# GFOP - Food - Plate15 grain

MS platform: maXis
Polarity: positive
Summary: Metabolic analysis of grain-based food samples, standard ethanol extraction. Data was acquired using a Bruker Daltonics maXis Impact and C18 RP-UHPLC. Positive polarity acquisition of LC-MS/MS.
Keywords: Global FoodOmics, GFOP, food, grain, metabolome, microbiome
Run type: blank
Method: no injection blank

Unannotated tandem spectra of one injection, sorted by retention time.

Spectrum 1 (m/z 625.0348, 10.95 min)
    m/z 623.031 intensiteit 18.15
    m/z 622.029 intensiteit 100.00
    m/z 558.017 intensiteit 3.73
    m/z 540.007 intensiteit 10.28
    m/z 477.989 intensiteit 3.71

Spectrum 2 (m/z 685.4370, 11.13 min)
    m/z 685.439 intensiteit 100.00
    m/z 683.454 intensiteit 5.39

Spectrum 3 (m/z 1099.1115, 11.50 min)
    m/z 1099.104 intensiteit 36.57
    m/z 1097.432 intensiteit 4.42
    m/z 1097.299 intensiteit 4.46
    m/z 1096.777 intensiteit 3.83
    m/z 1095.798 intensiteit 3.50
    m/z 1007.645 intensiteit 3.75
    m/z 701.386 intensiteit 3.71
    m/z 309.283 intensiteit 6.62
    m/z 308.267 intensiteit 22.12
    m/z 307.262 intensiteit 100.00
    m/z 284.201 intensiteit 4.29
    m/z 283.260 intensiteit 3.67
    m/z 264.245 intensiteit 4.91
    m/z 263.237 intensiteit 19.24
    m/z 246.230 intensiteit 5.33
    m/z 245.225 intensiteit 10.75
    m/z 239.145 intensiteit 5.04
    m/z 195.124 intensiteit 5.79
    m/z 177.114 intensiteit 5.04
    m/z 133.085 intensiteit 8.20
    m/z 123.115 intensiteit 4.21
    m/z 89.060 intensiteit 6.58

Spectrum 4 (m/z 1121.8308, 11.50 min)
    m/z 1121.837 intensiteit 40.87
    m/z 1120.329 intensiteit 10.38
    m/z 1119.834 intensiteit 11.27
    m/z 1119.319 intensiteit 6.15
    m/z 1118.807 intensiteit 9.23
    m/z 1069.769 intensiteit 4.15
    m/z 1069.432 intensiteit 4.38
    m/z 1052.689 intensiteit 5.27
    m/z 1051.690 intensiteit 4.46
    m/z 327.205 intensiteit 4.42
    m/z 309.280 intensiteit 20.10
    m/z 308.267 intensiteit 18.57
    m/z 307.263 intensiteit 100.00
    m/z 264.238 intensiteit 4.23
    m/z 263.236 intensiteit 16.85
    m/z 245.226 intensiteit 11.54
    m/z 239.146 intensiteit 6.73
    m/z 195.124 intensiteit 4.07
    m/z 177.113 intensiteit 4.65
    m/z 165.167 intensiteit 4.07
    m/z 133.088 intensiteit 10.15
    m/z 111.118 intensiteit 4.35

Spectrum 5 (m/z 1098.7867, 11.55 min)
    m/z 1098.798 intensiteit 50.63
    m/z 1097.258 intensiteit 3.69
    m/z 1096.799 intensiteit 5.81
    m/z 919.593 intensiteit 3.27
    m/z 891.586 intensiteit 3.31
    m/z 439.344 intensiteit 5.51
    m/z 321.240 intensiteit 3.81
    m/z 309.273 intensiteit 3.39
    m/z 308.270 intensiteit 16.28
    m/z 307.263 intensiteit 100.00
    m/z 306.212 intensiteit 5.13
    m/z 283.172 intensiteit 4.07
    m/z 281.252 intensiteit 3.94
    m/z 263.237 intensiteit 18.14
    m/z 245.229 intensiteit 13.18
    m/z 195.120 intensiteit 6.49
    m/z 179.149 intensiteit 3.43
    m/z 137.129 intensiteit 4.62
    m/z 133.090 intensiteit 9.20
    m/z 123.113 intensiteit 4.92
    m/z 109.100 intensiteit 3.86

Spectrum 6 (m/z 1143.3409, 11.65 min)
    m/z 1143.346 intensiteit 58.30
    m/z 1141.338 intensiteit 5.13
    m/z 1141.133 intensiteit 3.72
    m/z 1140.815 intensiteit 3.91
    m/z 1095.702 intensiteit 7.39
    m/z 1084.780 intensiteit 4.29
    m/z 351.294 intensiteit 4.48
    m/z 310.281 intensiteit 3.85
    m/z 309.279 intensiteit 11.15
    m/z 308.266 intensiteit 26.49
    m/z 307.265 intensiteit 100.00
    m/z 281.250 intensiteit 4.94
    m/z 264.242 intensiteit 5.79
    m/z 263.233 intensiteit 18.97
    m/z 245.227 intensiteit 12.40
    m/z 207.174 intensiteit 3.69
    m/z 177.165 intensiteit 3.69
    m/z 177.113 intensiteit 4.04
    m/z 151.144 intensiteit 3.63
    m/z 133.086 intensiteit 6.38
    m/z 123.118 intensiteit 4.41
    m/z 89.059 intensiteit 7.04

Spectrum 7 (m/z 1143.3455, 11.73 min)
    m/z 1143.347 intensiteit 50.59
    m/z 1141.832 intensiteit 8.25
    m/z 1140.797 intensiteit 3.69
    m/z 1096.693 intensiteit 3.99
    m/z 1095.707 intensiteit 7.80
    m/z 875.579 intensiteit 4.29
    m/z 309.277 intensiteit 8.64
    m/z 308.266 intensiteit 20.96
    m/z 307.263 intensiteit 100.00
    m/z 284.179 intensiteit 3.12
    m/z 283.175 intensiteit 3.16
    m/z 264.242 intensiteit 3.01
    m/z 263.237 intensiteit 18.93
    m/z 245.225 intensiteit 12.54
    m/z 239.154 intensiteit 3.24
    m/z 195.121 intensiteit 5.78
    m/z 177.113 intensiteit 5.51
    m/z 163.143 intensiteit 3.04
    m/z 133.085 intensiteit 4.29
    m/z 111.116 intensiteit 4.11

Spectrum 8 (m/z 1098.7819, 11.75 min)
    m/z 1098.782 intensiteit 52.39
    m/z 1097.238 intensiteit 4.69
    m/z 1097.127 intensiteit 5.57
    m/z 1096.418 intensiteit 4.09
    m/z 997.700 intensiteit 4.60
    m/z 963.617 intensiteit 4.04
    m/z 701.395 intensiteit 4.60
    m/z 369.300 intensiteit 5.01
    m/z 327.201 intensiteit 4.13
    m/z 309.278 intensiteit 6.64
    m/z 308.268 intensiteit 26.68
    m/z 307.264 intensiteit 100.00
    m/z 289.257 intensiteit 6.59
    m/z 283.175 intensiteit 4.09
    m/z 281.246 intensiteit 4.50
    m/z 263.238 intensiteit 26.61
    m/z 245.227 intensiteit 14.11
    m/z 239.149 intensiteit 6.45
    m/z 165.164 intensiteit 4.09
    m/z 161.130 intensiteit 5.62
    m/z 133.085 intensiteit 8.03
    m/z 121.101 intensiteit 4.46

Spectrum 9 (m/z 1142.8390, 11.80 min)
    m/z 1142.840 intensiteit 36.18
    m/z 1141.334 intensiteit 5.29
    m/z 1095.686 intensiteit 5.51
    m/z 309.276 intensiteit 10.61
    m/z 308.267 intensiteit 15.01
    m/z 307.263 intensiteit 100.00
    m/z 289.255 intensiteit 4.35
    m/z 264.241 intensiteit 5.10
    m/z 263.237 intensiteit 15.32
    m/z 246.229 intensiteit 3.00
    m/z 245.225 intensiteit 7.53
    m/z 239.149 intensiteit 5.18
    m/z 195.122 intensiteit 4.10
    m/z 177.115 intensiteit 3.83
    m/z 133.084 intensiteit 8.44

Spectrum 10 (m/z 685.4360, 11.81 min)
    m/z 685.435 intensiteit 100.00
    m/z 683.451 intensiteit 2.42

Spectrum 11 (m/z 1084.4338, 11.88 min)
    m/z 1084.435 intensiteit 43.07
    m/z 1082.717 intensiteit 5.12
    m/z 1082.446 intensiteit 3.78
    m/z 1080.417 intensiteit 3.39
    m/z 629.432 intensiteit 5.08
    m/z 351.291 intensiteit 4.60
    m/z 309.278 intensiteit 3.65
    m/z 308.267 intensiteit 24.62
    m/z 307.263 intensiteit 100.00
    m/z 281.248 intensiteit 3.69
    m/z 263.236 intensiteit 16.76
    m/z 245.226 intensiteit 9.64
    m/z 177.112 intensiteit 4.99
    m/z 161.127 intensiteit 5.91
    m/z 149.131 intensiteit 3.86
    m/z 133.089 intensiteit 9.81
    m/z 95.086 intensiteit 3.52

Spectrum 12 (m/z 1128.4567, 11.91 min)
    m/z 1128.463 intensiteit 42.09
    m/z 1073.730 intensiteit 3.51
    m/z 1070.088 intensiteit 3.90
    m/z 909.669 intensiteit 6.04
    m/z 865.626 intensiteit 3.34
    m/z 351.295 intensiteit 3.34
    m/z 309.268 intensiteit 7.88
    m/z 308.269 intensiteit 19.53
    m/z 307.263 intensiteit 100.00
    m/z 283.169 intensiteit 3.85
    m/z 264.241 intensiteit 5.69
    m/z 263.237 intensiteit 24.37
    m/z 245.222 intensiteit 11.13
    m/z 239.150 intensiteit 5.69
    m/z 195.124 intensiteit 4.50
    m/z 177.110 intensiteit 4.54
    m/z 151.115 intensiteit 4.84
    m/z 133.086 intensiteit 7.71
    m/z 109.102 intensiteit 3.68
    m/z 95.088 intensiteit 4.11
    m/z 89.060 intensiteit 3.26
    m/z 81.070 intensiteit 3.51

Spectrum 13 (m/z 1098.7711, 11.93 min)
    m/z 1098.778 intensiteit 43.02
    m/z 1096.815 intensiteit 3.66
    m/z 1094.760 intensiteit 3.43
    m/z 1040.393 intensiteit 3.10
    m/z 1007.641 intensiteit 3.51
    m/z 964.634 intensiteit 3.28
    m/z 963.634 intensiteit 3.43
    m/z 701.395 intensiteit 4.55
    m/z 327.197 intensiteit 4.25
    m/z 309.277 intensiteit 9.70
    m/z 308.265 intensiteit 22.17
    m/z 307.263 intensiteit 100.00
    m/z 264.243 intensiteit 4.03
    m/z 263.236 intensiteit 22.39
    m/z 245.227 intensiteit 8.73
    m/z 239.148 intensiteit 5.93
    m/z 195.124 intensiteit 5.37
    m/z 177.112 intensiteit 3.51
    m/z 151.095 intensiteit 3.25
    m/z 133.086 intensiteit 9.33
    m/z 95.086 intensiteit 3.10

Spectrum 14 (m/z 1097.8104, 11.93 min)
    m/z 1097.808 intensiteit 19.56
    m/z 1094.760 intensiteit 5.11
    m/z 1093.751 intensiteit 3.16
    m/z 701.387 intensiteit 3.05
    m/z 351.290 intensiteit 3.45
    m/z 325.275 intensiteit 3.63
    m/z 309.274 intensiteit 6.49
    m/z 308.268 intensiteit 21.40
    m/z 307.264 intensiteit 100.00
    m/z 283.177 intensiteit 3.23
    m/z 263.235 intensiteit 17.92
    m/z 246.227 intensiteit 3.88
    m/z 245.226 intensiteit 9.83
    m/z 239.152 intensiteit 5.66
    m/z 195.121 intensiteit 5.11
    m/z 177.110 intensiteit 3.30
    m/z 133.102 intensiteit 3.56
    m/z 133.084 intensiteit 4.57
    m/z 123.116 intensiteit 3.56
    m/z 95.086 intensiteit 3.41

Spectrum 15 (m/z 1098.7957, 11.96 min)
    m/z 1098.790 intensiteit 37.67
    m/z 1096.801 intensiteit 5.29
    m/z 1007.652 intensiteit 3.79
    m/z 701.385 intensiteit 3.22
    m/z 308.268 intensiteit 20.08
    m/z 307.263 intensiteit 100.00
    m/z 283.173 intensiteit 4.97
    m/z 264.238 intensiteit 3.79
    m/z 263.236 intensiteit 13.05
    m/z 245.228 intensiteit 10.83
    m/z 195.122 intensiteit 5.18
    m/z 165.090 intensiteit 3.79
    m/z 163.149 intensiteit 3.82
    m/z 149.130 intensiteit 3.07
    m/z 133.087 intensiteit 11.90

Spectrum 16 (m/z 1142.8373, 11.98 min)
    m/z 1096.708 intensiteit 6.57
    m/z 1095.698 intensiteit 8.61
    m/z 351.287 intensiteit 3.77
    m/z 309.277 intensiteit 9.96
    m/z 308.267 intensiteit 18.16
    m/z 307.263 intensiteit 100.00
    m/z 307.218 intensiteit 4.81
    m/z 289.255 intensiteit 3.04
    m/z 283.261 intensiteit 3.60
    m/z 283.172 intensiteit 3.04
    m/z 281.241 intensiteit 3.91
    m/z 264.242 intensiteit 6.99
    m/z 263.237 intensiteit 20.09
    m/z 246.227 intensiteit 3.25
    m/z 245.225 intensiteit 10.86
    m/z 239.151 intensiteit 5.22
    m/z 195.122 intensiteit 3.70
    m/z 151.143 intensiteit 3.32
    m/z 149.131 intensiteit 3.04
    m/z 133.087 intensiteit 9.61
    m/z 89.060 intensiteit 6.43

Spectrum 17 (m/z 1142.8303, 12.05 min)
    m/z 1142.818 intensiteit 50.05
    m/z 1140.811 intensiteit 5.87
    m/z 1097.721 intensiteit 3.08
    m/z 1096.724 intensiteit 4.54
    m/z 1095.705 intensiteit 6.05
    m/z 963.622 intensiteit 4.11
    m/z 341.232 intensiteit 3.97
    m/z 310.285 intensiteit 3.33
    m/z 309.276 intensiteit 12.05
    m/z 308.267 intensiteit 23.54
    m/z 307.263 intensiteit 100.00
    m/z 283.175 intensiteit 3.68
    m/z 281.251 intensiteit 5.11
    m/z 264.241 intensiteit 4.47
    m/z 263.236 intensiteit 20.57
    m/z 245.232 intensiteit 6.48
    m/z 239.145 intensiteit 4.11
    m/z 195.121 intensiteit 6.33
    m/z 175.147 intensiteit 3.79
    m/z 135.117 intensiteit 3.25
    m/z 133.086 intensiteit 7.12
    m/z 97.106 intensiteit 3.25

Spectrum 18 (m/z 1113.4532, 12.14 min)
    m/z 1113.448 intensiteit 38.28
    m/z 1111.756 intensiteit 3.84
    m/z 1109.781 intensiteit 3.72
    m/z 1109.297 intensiteit 3.09
    m/z 1053.699 intensiteit 3.29
    m/z 953.691 intensiteit 3.80
    m/z 629.430 intensiteit 3.21
    m/z 351.288 intensiteit 3.29
    m/z 309.276 intensiteit 11.02
    m/z 308.266 intensiteit 23.61
    m/z 307.263 intensiteit 100.00
    m/z 305.244 intensiteit 5.59
    m/z 264.240 intensiteit 6.06
    m/z 263.235 intensiteit 16.44
    m/z 245.226 intensiteit 6.70
    m/z 239.152 intensiteit 4.44
    m/z 195.119 intensiteit 3.84
    m/z 165.132 intensiteit 3.56
    m/z 161.132 intensiteit 3.96
    m/z 133.089 intensiteit 12.56
    m/z 111.118 intensiteit 4.04
    m/z 109.102 intensiteit 3.49

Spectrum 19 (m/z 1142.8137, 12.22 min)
    m/z 1142.828 intensiteit 51.12
    m/z 1096.688 intensiteit 3.96
    m/z 1095.703 intensiteit 7.81
    m/z 919.576 intensiteit 3.40
    m/z 909.667 intensiteit 3.19
    m/z 351.294 intensiteit 4.06
    m/z 309.283 intensiteit 6.76
    m/z 308.268 intensiteit 20.03
    m/z 307.265 intensiteit 100.00
    m/z 289.255 intensiteit 3.57
    m/z 283.180 intensiteit 4.34
    m/z 264.243 intensiteit 3.71
    m/z 263.237 intensiteit 22.66
    m/z 246.230 intensiteit 3.64
    m/z 245.229 intensiteit 11.07
    m/z 239.151 intensiteit 4.97
    m/z 195.122 intensiteit 3.57
    m/z 179.182 intensiteit 3.26
    m/z 133.087 intensiteit 10.72
    m/z 123.117 intensiteit 3.12
    m/z 109.103 intensiteit 3.08
    m/z 89.061 intensiteit 5.08

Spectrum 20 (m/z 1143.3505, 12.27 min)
    m/z 1143.347 intensiteit 53.03
    m/z 1141.843 intensiteit 10.52
    m/z 1141.341 intensiteit 6.02
    m/z 1097.710 intensiteit 4.22
    m/z 1096.700 intensiteit 6.67
    m/z 1095.696 intensiteit 6.43
    m/z 341.241 intensiteit 3.19
    m/z 309.277 intensiteit 10.15
    m/z 308.267 intensiteit 23.57
    m/z 307.263 intensiteit 100.00
    m/z 264.236 intensiteit 6.06
    m/z 263.237 intensiteit 16.21
    m/z 245.226 intensiteit 6.71
    m/z 239.152 intensiteit 3.31
    m/z 195.122 intensiteit 4.22
    m/z 193.156 intensiteit 3.23
    m/z 179.142 intensiteit 5.08
    m/z 177.113 intensiteit 3.52
    m/z 175.152 intensiteit 3.27
    m/z 149.130 intensiteit 4.54
    m/z 133.087 intensiteit 9.00
    m/z 97.101 intensiteit 4.14

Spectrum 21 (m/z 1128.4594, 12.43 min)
    m/z 1128.460 intensiteit 55.81
    m/z 865.655 intensiteit 4.54
    m/z 309.277 intensiteit 5.66
    m/z 308.267 intensiteit 21.23
    m/z 307.265 intensiteit 100.00
    m/z 289.259 intensiteit 4.54
    m/z 283.174 intensiteit 4.39
    m/z 263.236 intensiteit 16.83
    m/z 245.226 intensiteit 14.84
    m/z 195.124 intensiteit 10.51
    m/z 179.182 intensiteit 4.08
    m/z 137.133 intensiteit 4.13
    m/z 133.084 intensiteit 9.49
    m/z 123.119 intensiteit 5.56

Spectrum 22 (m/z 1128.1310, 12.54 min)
    m/z 1128.125 intensiteit 47.36
    m/z 1095.708 intensiteit 4.89
    m/z 309.277 intensiteit 7.20
    m/z 308.266 intensiteit 21.08
    m/z 307.263 intensiteit 100.00
    m/z 307.219 intensiteit 6.36
    m/z 283.174 intensiteit 6.41
    m/z 263.232 intensiteit 18.35
    m/z 245.225 intensiteit 12.09
    m/z 195.121 intensiteit 5.21
    m/z 177.107 intensiteit 5.47
    m/z 151.095 intensiteit 4.10
    m/z 147.120 intensiteit 3.99
    m/z 141.128 intensiteit 4.84
    m/z 133.086 intensiteit 6.47
    m/z 89.059 intensiteit 8.04

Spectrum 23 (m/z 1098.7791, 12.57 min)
    m/z 1098.787 intensiteit 50.49
    m/z 1097.105 intensiteit 6.33
    m/z 963.622 intensiteit 7.10
    m/z 717.476 intensiteit 5.67
    m/z 673.447 intensiteit 7.46
    m/z 309.267 intensiteit 7.58
    m/z 308.268 intensiteit 30.86
    m/z 307.263 intensiteit 100.00
    m/z 263.241 intensiteit 25.37
    m/z 245.226 intensiteit 11.34
    m/z 239.148 intensiteit 8.42
    m/z 177.115 intensiteit 4.84
    m/z 163.147 intensiteit 5.26
    m/z 133.085 intensiteit 9.55

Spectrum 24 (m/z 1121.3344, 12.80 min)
    m/z 1121.334 intensiteit 74.02
    m/z 1119.829 intensiteit 14.28
    m/z 1119.099 intensiteit 4.88
    m/z 1118.791 intensiteit 6.76
    m/z 1118.450 intensiteit 6.82
    m/z 1118.118 intensiteit 10.88
    m/z 1117.769 intensiteit 7.82
    m/z 1053.691 intensiteit 5.29
    m/z 1051.686 intensiteit 5.82
    m/z 309.276 intensiteit 24.76
    m/z 308.267 intensiteit 29.44
    m/z 307.263 intensiteit 100.00
    m/z 264.239 intensiteit 7.59
    m/z 263.237 intensiteit 20.58
    m/z 245.227 intensiteit 13.93
    m/z 239.145 intensiteit 4.94
    m/z 133.086 intensiteit 11.76
    m/z 109.102 intensiteit 4.94

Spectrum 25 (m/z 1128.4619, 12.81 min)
    m/z 1128.463 intensiteit 31.25
    m/z 1126.805 intensiteit 4.34
    m/z 909.670 intensiteit 4.07
    m/z 821.593 intensiteit 4.07
    m/z 309.280 intensiteit 5.69
    m/z 308.268 intensiteit 18.44
    m/z 307.263 intensiteit 100.00
    m/z 281.247 intensiteit 4.23
    m/z 263.235 intensiteit 18.91
    m/z 245.228 intensiteit 12.74
    m/z 133.084 intensiteit 6.79

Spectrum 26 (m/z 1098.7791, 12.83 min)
    m/z 1098.782 intensiteit 53.61
    m/z 1096.792 intensiteit 8.57
    m/z 309.275 intensiteit 5.22
    m/z 308.266 intensiteit 22.69
    m/z 307.263 intensiteit 100.00
    m/z 263.235 intensiteit 18.60
    m/z 245.226 intensiteit 12.05
    m/z 195.123 intensiteit 5.89
    m/z 177.113 intensiteit 7.29
    m/z 165.094 intensiteit 6.76
    m/z 133.089 intensiteit 7.70

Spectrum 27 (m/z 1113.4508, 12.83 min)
    m/z 1113.447 intensiteit 52.15
    m/z 1111.813 intensiteit 3.75
    m/z 910.659 intensiteit 3.99
    m/z 866.637 intensiteit 3.90
    m/z 309.277 intensiteit 13.12
    m/z 308.267 intensiteit 21.75
    m/z 307.263 intensiteit 100.00
    m/z 263.237 intensiteit 21.36
    m/z 245.225 intensiteit 7.55
    m/z 239.145 intensiteit 3.90
    m/z 195.123 intensiteit 5.97
    m/z 177.114 intensiteit 8.14
    m/z 163.149 intensiteit 4.05
    m/z 133.085 intensiteit 9.17
    m/z 109.100 intensiteit 5.58

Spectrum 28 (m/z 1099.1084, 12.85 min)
    m/z 1099.105 intensiteit 33.62
    m/z 1097.284 intensiteit 8.04
    m/z 1096.799 intensiteit 6.23
    m/z 1096.348 intensiteit 4.24
    m/z 309.279 intensiteit 5.12
    m/z 308.266 intensiteit 17.19
    m/z 307.263 intensiteit 100.00
    m/z 281.245 intensiteit 4.19
    m/z 264.243 intensiteit 5.23
    m/z 263.238 intensiteit 11.52
    m/z 245.224 intensiteit 7.33
    m/z 239.151 intensiteit 4.79

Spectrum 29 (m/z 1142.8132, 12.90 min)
    m/z 1142.824 intensiteit 40.94
    m/z 1140.815 intensiteit 3.77
    m/z 1140.724 intensiteit 5.42
    m/z 1140.474 intensiteit 4.73
    m/z 1095.690 intensiteit 5.15
    m/z 865.639 intensiteit 3.68
    m/z 351.292 intensiteit 5.56
    m/z 325.279 intensiteit 5.51
    m/z 309.275 intensiteit 10.66
    m/z 308.269 intensiteit 19.95
    m/z 307.264 intensiteit 100.00
    m/z 281.245 intensiteit 5.10
    m/z 264.245 intensiteit 4.96
    m/z 263.238 intensiteit 17.50
    m/z 245.229 intensiteit 8.32
    m/z 239.150 intensiteit 4.69
    m/z 177.112 intensiteit 7.45
    m/z 149.130 intensiteit 4.18
    m/z 133.085 intensiteit 5.65

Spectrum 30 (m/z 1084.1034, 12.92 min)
    m/z 1084.094 intensiteit 70.65
    m/z 309.274 intensiteit 10.07
    m/z 308.268 intensiteit 24.39
    m/z 307.261 intensiteit 100.00
    m/z 283.263 intensiteit 7.70
    m/z 263.236 intensiteit 12.73
    m/z 245.222 intensiteit 11.36
    m/z 177.111 intensiteit 6.48
    m/z 133.089 intensiteit 5.47

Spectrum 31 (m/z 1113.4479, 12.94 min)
    m/z 1113.444 intensiteit 47.27
    m/z 1109.823 intensiteit 6.55
    m/z 865.653 intensiteit 5.76
    m/z 325.271 intensiteit 6.19
    m/z 321.247 intensiteit 5.76
    m/z 309.277 intensiteit 10.59
    m/z 308.266 intensiteit 16.20
    m/z 307.264 intensiteit 100.00
    m/z 263.235 intensiteit 18.29
    m/z 245.225 intensiteit 10.96
    m/z 239.147 intensiteit 4.93
    m/z 207.169 intensiteit 4.72
    m/z 195.124 intensiteit 3.98
    m/z 177.115 intensiteit 4.66
    m/z 133.092 intensiteit 4.51
    m/z 123.114 intensiteit 4.09
    m/z 95.087 intensiteit 4.24

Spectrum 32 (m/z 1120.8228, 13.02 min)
    m/z 1120.827 intensiteit 42.72
    m/z 1119.116 intensiteit 5.44
    m/z 1118.785 intensiteit 7.41
    m/z 1118.440 intensiteit 6.79
    m/z 1118.133 intensiteit 3.62
    m/z 1117.760 intensiteit 8.15
    m/z 1117.097 intensiteit 3.91
    m/z 1053.687 intensiteit 6.30
    m/z 1051.679 intensiteit 6.67
    m/z 310.275 intensiteit 5.44
    m/z 309.275 intensiteit 21.45
    m/z 308.267 intensiteit 21.95
    m/z 307.263 intensiteit 100.00
    m/z 264.239 intensiteit 5.02
    m/z 263.235 intensiteit 33.89
    m/z 245.222 intensiteit 8.77
    m/z 239.146 intensiteit 4.78
    m/z 167.142 intensiteit 3.87
    m/z 161.137 intensiteit 4.61
    m/z 133.089 intensiteit 8.40
    m/z 125.132 intensiteit 3.79
    m/z 95.087 intensiteit 6.42

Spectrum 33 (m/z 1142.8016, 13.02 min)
    m/z 1095.711 intensiteit 6.68
    m/z 613.345 intensiteit 3.06
    m/z 327.207 intensiteit 3.59
    m/z 309.272 intensiteit 7.31
    m/z 308.265 intensiteit 20.64
    m/z 307.264 intensiteit 100.00
    m/z 289.255 intensiteit 4.39
    m/z 264.239 intensiteit 4.36
    m/z 263.236 intensiteit 21.84
    m/z 246.224 intensiteit 3.76
    m/z 245.229 intensiteit 12.73
    m/z 195.123 intensiteit 4.57
    m/z 177.110 intensiteit 3.69
    m/z 133.088 intensiteit 3.20
    m/z 89.060 intensiteit 3.45

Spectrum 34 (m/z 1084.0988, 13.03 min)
    m/z 1084.099 intensiteit 34.86
    m/z 821.625 intensiteit 3.35
    m/z 309.272 intensiteit 6.77
    m/z 308.267 intensiteit 19.73
    m/z 307.263 intensiteit 100.00
    m/z 283.262 intensiteit 6.92
    m/z 283.178 intensiteit 4.71
    m/z 263.236 intensiteit 14.21
    m/z 245.227 intensiteit 10.01
    m/z 239.150 intensiteit 4.27
    m/z 175.147 intensiteit 3.35
    m/z 133.087 intensiteit 4.12
    m/z 109.104 intensiteit 3.79

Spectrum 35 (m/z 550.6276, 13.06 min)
    m/z 550.629 intensiteit 100.00
    m/z 298.347 intensiteit 5.56

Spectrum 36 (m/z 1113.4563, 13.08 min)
    m/z 1113.449 intensiteit 36.52
    m/z 1109.774 intensiteit 6.52
    m/z 1059.737 intensiteit 4.12
    m/z 1059.070 intensiteit 4.04
    m/z 1051.675 intensiteit 3.51
    m/z 997.719 intensiteit 3.35
    m/z 673.463 intensiteit 5.87
    m/z 371.224 intensiteit 3.43
    m/z 309.283 intensiteit 17.42
    m/z 308.269 intensiteit 21.46
    m/z 307.263 intensiteit 100.00
    m/z 289.250 intensiteit 3.35
    m/z 264.243 intensiteit 5.64
    m/z 263.235 intensiteit 14.98
    m/z 245.225 intensiteit 10.79
    m/z 239.151 intensiteit 6.79
    m/z 195.122 intensiteit 4.12
    m/z 177.111 intensiteit 5.03
    m/z 165.127 intensiteit 4.00
    m/z 163.151 intensiteit 4.77
    m/z 133.086 intensiteit 4.96
    m/z 109.100 intensiteit 3.12
